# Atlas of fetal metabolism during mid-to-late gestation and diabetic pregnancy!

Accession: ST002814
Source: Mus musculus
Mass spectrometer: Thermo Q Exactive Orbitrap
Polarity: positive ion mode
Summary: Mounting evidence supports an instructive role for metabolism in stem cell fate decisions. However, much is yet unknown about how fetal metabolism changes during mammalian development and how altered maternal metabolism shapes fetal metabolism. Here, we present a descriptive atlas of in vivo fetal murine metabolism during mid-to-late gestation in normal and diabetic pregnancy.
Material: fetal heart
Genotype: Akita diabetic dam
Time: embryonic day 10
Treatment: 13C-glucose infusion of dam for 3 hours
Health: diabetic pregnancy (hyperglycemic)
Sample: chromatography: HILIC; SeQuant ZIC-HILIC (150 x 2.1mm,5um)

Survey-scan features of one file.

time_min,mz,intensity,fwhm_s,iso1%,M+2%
9.54,460.868,1.1e4,31,-,-
9.54,343.193,8.4e3,14,-,-
9.59,226.056,1.0e5,20,-,-
9.59,240.926,7.0e4,68,-,-
9.59,231.012,3.8e4,31,-,-
9.59,665.041,3.4e4,17,43,-
9.59,478.836,2.7e4,34,-,-
9.59,592.056,1.8e4,17,-,-
9.59,376.092,1.7e4,17,-,-
9.59,212.078,1.5e4,106,-,-
9.59,278.020,1.5e4,14,-,-
9.59,240.072,1.1e4,17,-,-
9.59,205.119,9.9e3,45,-,-
9.59,416.873,9.5e3,44,-,-
9.59,416.113,9.3e3,24,-,-
9.59,316.896,9.2e3,14,-,-
9.59,418.844,8.1e3,17,-,-
9.59,141.103,7.6e3,17,-,-
9.59,456.841,7.1e3,27,-,-
9.59,142.123,6.9e3,24,-,-
9.59,415.212,6.9e3,44,-,-
9.65,584.090,2.6e5,21,41,-
9.65,405.010,1.3e5,21,18,9
9.65,291.131,1.3e5,17,19,-
9.65,422.037,9.1e4,24,20,13
9.65,586.097,8.0e4,21,-,-
9.65,587.100,7.6e4,21,45,-
9.65,590.110,6.9e4,21,27,-
9.65,420.108,5.1e4,20,24,-
9.65,589.046,5.1e4,21,39,30
9.65,273.149,4.0e4,24,-,-
9.65,589.107,3.1e4,17,-,-
9.65,117.103,2.7e4,27,-,-
9.65,502.988,2.4e4,21,-,-
9.65,189.135,2.0e4,34,-,-
9.65,186.017,1.7e4,21,-,-
9.65,246.986,1.5e4,30,-,-
9.65,687.023,1.4e4,14,-,-
9.65,254.088,1.4e4,27,-,-
9.65,198.028,1.3e4,14,-,-
9.65,595.066,1.2e4,14,-,-
9.65,300.193,1.2e4,27,-,-
9.65,452.844,1.1e4,58,-,-
9.65,379.917,1.1e4,58,-,-
9.65,426.992,1.0e4,14,-,-
9.65,183.030,9.4e3,14,-,-
9.65,270.083,9.0e3,20,-,-
9.65,567.064,7.8e3,14,-,-
9.65,165.019,6.2e3,17,-,-
9.71,175.145,1.9e5,24,6,-
9.71,242.642,2.7e4,20,-,-
9.71,116.108,2.5e4,27,-,-
9.71,366.097,2.0e4,14,-,-
9.71,289.115,1.2e4,30,-,-
9.71,252.994,1.1e4,30,-,-
9.71,212.213,7.1e3,190,-,-
9.76,364.066,2.0e5,17,20,11
9.76,100.113,1.8e5,30,7,-
9.76,571.000,8.0e4,27,29,15
9.76,529.987,5.0e4,24,-,-
9.76,386.048,3.4e4,17,-,-
9.76,538.085,2.3e4,17,-,-
9.76,380.859,2.2e4,58,-,-
9.76,605.981,2.0e4,20,-,-
9.76,275.935,1.4e4,65,-,-
9.76,152.057,1.2e4,17,-,-
9.76,547.000,1.1e4,20,-,-
9.76,250.129,8.9e3,17,-,-
9.76,173.081,8.1e3,396,-,-
9.76,214.972,7.7e3,41,-,-
9.76,286.202,6.1e3,156,-,-
9.82,177.051,2.8e5,17,-,-
9.82,134.045,9.7e4,20,-,-
9.82,178.055,8.5e4,17,-,-
9.82,319.114,7.0e4,17,-,-
9.82,199.033,4.6e4,17,-,-
9.82,179.058,4.1e4,17,-,-
9.82,183.041,3.8e4,24,-,-
9.82,222.109,3.3e4,17,-,-
9.82,427.096,2.9e4,20,-,-
9.82,529.972,2.8e4,27,37,-
9.82,627.950,2.8e4,27,-,-
9.82,725.927,2.4e4,24,-,-
9.82,525.031,2.2e4,27,-,-
9.82,135.049,2.1e4,20,-,-
9.82,134.118,2.1e4,27,-,-
9.82,367.076,1.7e4,20,-,-
9.82,327.597,1.6e4,17,-,-
9.82,280.115,1.5e4,20,-,-
9.82,303.048,1.4e4,30,-,-
9.82,221.150,1.4e4,24,-,-
9.82,333.060,1.3e4,51,-,-
9.82,159.041,1.2e4,13,-,-
9.82,136.052,1.1e4,13,-,-
9.82,747.910,1.1e4,27,-,-
9.82,321.059,9.9e3,27,-,-
9.82,180.061,9.8e3,13,-,-
9.82,115.124,8.1e3,180,-,-
9.82,586.978,6.4e3,17,-,-
9.82,188.092,5.4e3,20,-,-
9.87,261.038,2.1e5,20,22,15
9.87,212.106,4.7e4,27,-,-
9.87,264.048,4.1e4,20,-,-
9.87,212.012,3.8e4,41,-,-
9.87,212.175,3.5e4,75,-,-
9.87,744.085,2.8e4,20,29,-
9.87,231.037,2.6e4,17,-,-
9.87,316.962,2.3e4,68,-,-
9.87,249.047,1.9e4,17,-,-
9.87,200.036,1.6e4,20,-,-
9.87,146.082,1.3e4,441,-,-
9.87,440.964,1.1e4,13,-,-
9.87,98.985,1.1e4,13,-,-
9.87,551.954,8.3e3,31,-,-
9.87,198.124,7.9e3,369,-,-
9.87,202.108,6.8e3,373,-,-
9.87,290.073,6.8e3,27,-,-
9.87,195.969,6.4e3,38,-,-
9.87,129.066,5.5e3,17,-,-
9.87,150.027,5.4e3,38,-,-
9.93,283.020,2.2e5,20,21,16
9.93,225.016,1.2e5,20,22,14
9.93,243.027,9.3e4,20,20,16
9.93,281.074,7.9e4,20,19,15
9.93,284.084,7.7e4,20,-,-
9.93,212.061,6.3e4,58,-,-
9.93,375.115,5.7e4,20,18,-
9.93,289.040,4.6e4,20,-,-
9.93,267.058,4.4e4,20,-,-
9.93,286.030,4.0e4,20,-,-
9.93,402.979,2.3e4,20,-,-
9.93,228.027,2.3e4,20,-,-
9.93,298.994,2.1e4,17,-,-
9.93,207.006,1.9e4,17,-,-
9.93,127.040,1.8e4,17,-,-
9.93,173.129,1.7e4,44,-,-
9.93,187.001,1.3e4,24,-,-
9.93,305.002,1.3e4,17,-,-
9.93,203.143,1.2e4,14,-,-
9.93,203.160,1.1e4,14,-,-
9.93,360.997,1.1e4,14,-,-
9.93,494.108,1.1e4,17,-,-
9.93,339.015,1.0e4,17,-,-
9.93,364.101,9.9e3,13,-,-
9.99,304.162,1.1e5,17,11,-
9.99,350.156,4.9e4,17,-,-
9.99,277.104,4.9e4,17,-,-
9.99,211.036,4.4e4,21,-,-
9.99,243.075,2.6e4,31,-,-
9.99,204.148,2.2e4,21,-,-
9.99,290.146,1.9e4,17,-,-
9.99,157.025,1.7e4,17,-,-
9.99,214.181,6.8e3,335,-,-
9.99,259.958,6.5e3,51,-,-
9.99,129.092,6.0e3,51,-,-
10.04,305.099,2.8e5,17,13,-
10.04,276.156,1.3e5,17,10,-
10.04,327.080,8.4e4,20,-,-
10.04,328.996,4.3e4,17,-,-
10.04,408.162,2.4e4,17,-,-
10.04,210.040,2.2e4,20,-,-
10.04,351.069,2.0e4,27,-,-
10.04,343.055,2.0e4,14,-,-
10.04,298.138,1.0e4,14,-,-
10.04,373.051,9.8e3,21,-,-
10.04,333.087,6.9e3,34,-,-
10.04,354.867,5.6e3,17,-,-
10.04,171.089,5.6e3,17,-,-
10.10,300.984,3.0e4,68,-,-
10.10,260.011,2.0e4,55,-,-
10.10,262.140,1.6e4,28,-,-
10.10,350.978,1.3e4,14,-,-
10.10,404.026,1.1e4,17,-,-
10.10,360.884,1.0e4,58,-,-
10.10,278.881,8.7e3,41,-,-
10.10,452.014,8.6e3,48,-,-
10.10,236.996,7.7e3,41,-,-
10.10,395.894,7.6e3,41,-,-
10.10,169.134,7.5e3,369,-,-
10.10,340.885,6.6e3,14,-,-
10.10,277.968,6.5e3,41,-,-
10.10,153.091,5.9e3,132,-,-
10.10,239.150,5.6e3,18,-,-
10.16,142.949,1.7e5,51,-,-
10.16,291.083,1.2e5,18,11,-
10.16,290.099,9.4e4,24,13,-
10.16,203.007,7.1e4,58,12,14
10.16,218.985,6.0e4,58,-,-
10.16,217.951,3.5e4,38,-,-
10.16,164.931,3.3e4,31,-,-
10.16,262.908,3.1e4,51,-,-
10.16,308.109,3.0e4,24,-,-
10.16,158.923,2.9e4,58,-,-
10.16,300.892,2.6e4,44,-,-
10.16,336.141,2.5e4,24,-,-
10.16,297.917,1.7e4,48,-,-
10.16,243.000,1.5e4,34,-,-
10.16,330.074,1.2e4,120,-,-
10.16,322.966,1.0e4,31,-,-
10.16,239.933,9.7e3,21,-,-
10.16,312.081,8.9e3,14,-,-
10.16,177.958,8.9e3,79,-,-
10.16,183.975,8.7e3,34,-,-
10.16,382.884,7.8e3,21,-,-
10.16,276.921,7.8e3,101,-,-
10.16,180.905,7.5e3,21,-,-
10.16,319.899,6.8e3,17,-,-
10.16,404.866,6.1e3,21,100,-
10.22,192.051,6.4e4,18,-,-
10.22,340.082,6.2e4,17,-,-
10.22,313.065,6.1e4,18,-,-
10.22,220.926,2.7e4,41,-,-
10.22,201.973,2.0e4,34,-,-
10.22,395.087,1.8e4,24,-,-
10.22,329.039,1.6e4,17,-,-
10.22,223.955,1.5e4,21,-,-
10.22,394.147,1.3e4,17,-,-
10.22,354.037,1.2e4,38,-,-
10.22,128.954,1.2e4,24,-,-
10.22,746.100,1.1e4,17,-,-
10.22,331.148,9.2e3,21,-,-
10.22,380.895,8.0e3,14,-,-
10.22,303.922,7.7e3,17,-,-
10.22,86.097,6.8e3,14,-,-
10.22,144.928,6.3e3,14,-,-
10.22,280.985,6.1e3,21,-,-
10.28,332.055,2.8e4,131,-,-
10.28,205.087,1.8e4,457,-,-
10.28,254.162,1.5e4,35,-,-
10.28,261.122,1.3e4,48,-,-
10.28,410.032,1.2e4,107,-,-
10.28,244.034,1.1e4,24,-,-
10.28,353.156,6.7e3,17,-,-
10.28,236.113,6.4e3,62,-,-
10.28,198.002,5.4e3,17,-,-
10.34,238.039,4.3e4,17,-,-
10.34,315.186,2.0e4,17,-,-
10.34,146.166,1.8e4,28,-,-
10.34,306.094,1.1e4,45,-,-
10.34,196.118,1.1e4,399,-,-
10.34,262.238,6.3e3,369,-,-
10.34,218.139,6.2e3,325,-,-
10.34,216.160,6.1e3,41,-,-
10.34,172.170,6.1e3,345,-,-
10.34,375.940,5.8e3,24,-,-
10.34,104.083,5.5e3,21,-,-
10.34,165.071,5.4e3,24,-,-
10.34,171.121,4.6e3,48,-,-
10.39,315.159,9.6e4,21,12,-
10.39,250.052,6.6e4,21,-,-
10.39,590.091,5.5e4,17,23,-
10.39,164.129,5.4e4,24,-,-
10.39,657.126,4.7e4,14,-,-
10.39,651.112,4.1e4,17,-,-
10.39,749.084,3.0e4,17,-,-
10.39,147.113,2.4e4,41,-,-
10.39,669.081,2.3e4,17,-,-
10.39,382.202,2.3e4,17,-,-
10.39,70.571,2.0e4,14,-,-
10.39,558.162,1.9e4,17,-,-
10.39,308.083,1.9e4,14,-,-
10.39,217.008,1.8e4,17,-,-
10.39,824.249,1.6e4,14,-,-
10.39,273.958,1.4e4,17,-,-
10.39,342.203,1.4e4,58,-,-
10.39,186.124,1.2e4,45,-,-
10.39,399.146,1.0e4,48,-,-
10.39,447.348,9.4e3,98,-,-
10.39,189.124,8.4e3,110,-,-
10.39,151.087,5.6e3,135,-,-
10.39,187.108,5.5e3,24,-,-
10.39,330.203,5.5e3,24,-,-
10.39,91.055,4.8e3,105,-,-
10.45,277.104,5.1e4,17,-,-
10.45,134.967,4.6e4,17,-,-
10.45,195.026,4.6e4,20,-,-
10.45,612.129,4.3e4,17,-,-
10.45,262.051,4.3e4,78,-,-
10.45,213.095,3.6e4,17,-,-
10.45,211.004,2.4e4,17,-,-
10.45,755.097,2.3e4,17,-,-
10.45,293.003,2.1e4,17,-,-
10.45,308.980,1.7e4,14,-,-
10.45,252.030,1.6e4,14,-,-
10.45,236.052,1.6e4,14,-,-
10.45,152.092,1.5e4,27,-,-
10.45,156.949,1.3e4,14,-,-
10.45,232.985,1.2e4,14,-,-
10.45,256.176,1.1e4,428,-,-
10.45,423.184,1.0e4,24,-,-
10.45,184.134,8.3e3,348,-,-
10.45,158.097,8.0e3,402,-,-
10.45,202.145,7.1e3,372,-,-
10.45,201.113,7.0e3,159,-,-
10.45,230.175,6.5e3,328,-,-
10.45,185.118,6.3e3,122,-,-
10.45,183.102,6.0e3,108,-,-
10.45,229.155,6.0e3,325,-,-
10.45,296.259,5.9e3,17,-,-
10.45,298.275,5.8e3,66,-,-
10.45,198.150,5.5e3,87,-,-
10.51,711.129,1.9e5,17,27,18
10.51,733.110,7.5e4,17,32,19
10.51,263.088,5.9e4,17,-,-
10.51,168.990,4.4e4,20,-,-
10.51,212.053,2.8e4,31,-,-
10.51,186.017,2.2e4,20,-,-
10.51,190.972,2.1e4,17,-,-
10.51,72.082,1.5e4,24,-,-
10.51,268.993,1.4e4,14,-,-
10.51,556.140,1.4e4,14,-,-
10.51,172.000,1.0e4,14,-,-
10.51,212.070,1.0e4,34,-,-
10.51,853.065,9.5e3,20,-,-
10.51,79.014,9.2e3,58,-,-
10.51,388.111,9.0e3,20,-,-
10.51,775.214,8.5e3,14,-,-
10.51,243.138,8.2e3,45,-,-
10.51,262.144,7.5e3,66,-,-
10.51,245.077,7.4e3,14,-,-
10.51,200.184,7.3e3,399,-,-
10.51,833.075,7.2e3,17,-,-
10.51,224.129,6.6e3,166,-,-
10.51,200.129,6.2e3,111,-,-
10.51,201.124,6.1e3,322,-,-
10.51,167.107,5.5e3,105,-,-
10.56,248.077,4.7e4,17,-,-
10.56,249.072,2.8e4,17,-,-
10.56,831.079,2.8e4,17,-,-
10.56,212.116,1.6e4,34,-,-
10.56,184.036,1.2e4,31,-,-
10.56,144.935,9.4e3,24,-,-
10.56,284.971,8.2e3,14,-,-
10.56,239.971,7.6e3,24,-,-
10.56,218.103,5.7e3,20,-,-
10.62,176.962,9.8e4,27,-,-
10.62,133.028,8.1e4,17,-,-
10.62,248.022,7.9e4,17,-,-
10.62,193.989,4.3e4,27,-,-
10.62,212.179,3.5e4,27,-,-
10.62,316.952,1.5e4,31,-,-
10.62,290.073,1.4e4,23,-,-
10.62,254.940,1.0e4,92,-,-
10.62,120.967,8.5e3,24,-,-
10.62,250.039,5.6e3,17,-,-
10.67,137.984,1.5e5,20,-,-
10.67,252.978,1.2e5,17,-,-
10.67,257.933,9.2e4,20,-,-
10.67,198.944,6.7e4,31,-,-
10.67,262.889,5.7e4,20,-,-
10.67,158.913,3.8e4,27,-,-
10.67,244.024,3.5e4,27,-,-
10.67,260.002,3.3e4,27,-,-
10.67,235.951,3.0e4,17,-,-
10.67,240.907,2.9e4,20,-,-
10.67,183.966,2.9e4,31,-,-
10.67,372.927,2.0e4,13,-,-
10.67,153.958,1.9e4,17,-,-
10.67,278.862,1.8e4,20,-,-
10.67,292.943,1.7e4,17,-,-
10.67,273.907,1.3e4,13,-,-
10.67,377.882,1.3e4,13,-,-
10.67,276.965,1.3e4,17,-,-
10.67,374.942,1.3e4,20,-,-
10.67,212.119,1.2e4,38,-,-
10.67,431.893,1.1e4,13,-,-
10.67,202.958,1.0e4,24,-,-
10.67,179.010,1.0e4,13,-,-
10.67,390.920,9.5e3,17,-,-
10.67,453.864,9.5e3,13,-,-
10.67,226.046,8.3e3,13,-,-
10.67,333.969,8.1e3,13,-,-
10.67,227.031,7.6e3,17,-,-
10.67,259.929,7.5e3,13,-,-
10.67,313.938,7.5e3,13,-,-
10.67,396.915,7.2e3,13,-,-
10.67,236.986,7.0e3,20,-,-
10.67,395.875,6.6e3,13,-,-
10.67,246.021,6.5e3,17,-,-
10.73,142.939,1.9e5,31,-,-
10.73,185.129,7.4e4,24,19,-
10.73,444.033,2.3e4,44,-,-
10.73,202.998,2.3e4,24,-,-
10.73,218.976,1.9e4,24,-,-
10.73,354.027,1.8e4,27,-,-
10.73,379.897,1.2e4,17,-,-
10.73,221.009,1.0e4,20,-,-
10.73,438.843,7.7e3,20,-,-
10.73,234.062,6.8e3,13,-,-
10.73,254.067,6.3e3,20,-,-
10.73,166.015,6.2e3,17,-,-
10.73,240.171,5.9e3,34,-,-
10.73,382.884,5.7e3,24,-,-
10.73,368.042,5.7e3,13,-,-
10.73,317.992,5.4e3,13,-,-
10.73,373.903,5.3e3,20,-,-
10.73,178.987,4.5e3,77,-,-
10.79,502.004,5.3e4,24,23,11
10.79,164.921,3.4e4,31,-,-
10.79,210.062,2.4e4,21,-,-
